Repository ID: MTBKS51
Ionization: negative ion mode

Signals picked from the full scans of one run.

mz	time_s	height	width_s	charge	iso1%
152.901	1156	1.0e1	5	-	-
180.897	1156	7.1e0	4	-	-
175.875	1156	3.0e0	4	-	-
263.865	1157	1.3e1	6	-	-
190.877	1157	4.2e0	5	-	-
100.962	1157	3.0e0	6	-	-
533.728	1157	2.0e0	4	-	-
162.987	1158	1.4e1	7	-	-
440.819	1158	5.0e0	3	-	-
307.851	1158	1.0e1	6	-	-
148.897	1158	4.1e0	4	-	-
146.938	1159	1.9e1	3	-	-
100.933	1159	7.1e0	4	-	-
161.890	1159	8.7e0	8	-	-
145.933	1159	7.1e0	4	-	-
144.893	1159	4.1e0	8	-	-
118.994	1160	7.1e0	5	-	-
103.922	1160	1.5e1	5	-	-
117.931	1161	5.1e0	3	-	-
537.714	1161	4.1e0	4	-	-
542.744	1161	2.0e0	3	-	-
158.898	1161	8.1e0	4	-	-
183.010	1162	1.4e1	9	-	-
229.019	1162	4.1e0	5	-	-
187.845	1162	3.0e0	4	-	-
178.980	1162	9.1e0	5	-	-
156.893	1162	8.1e0	6	-	-
129.880	1162	3.0e0	4	-	-
146.938	1163	2.0e1	3	-	-
159.891	1163	9.4e0	8	-	-
105.934	1163	5.1e0	5	-	-
104.931	1163	4.1e0	7	-	-
130.889	1163	3.0e0	5	-	-
159.895	1163	1.0e1	6	-	-
352.844	1163	9.1e0	6	-	-
136.904	1163	3.0e0	4	-	-
228.825	1164	3.0e0	4	-	-
262.859	1164	1.5e1	5	-	-
103.920	1165	1.4e1	6	-	-
100.931	1165	6.0e0	3	-	-
162.983	1165	1.4e1	3	-	-
344.861	1165	7.1e0	3	-	-
164.896	1166	7.2e0	6	-	-
150.914	1166	7.1e0	3	-	-
173.868	1166	2.0e1	7	-	-
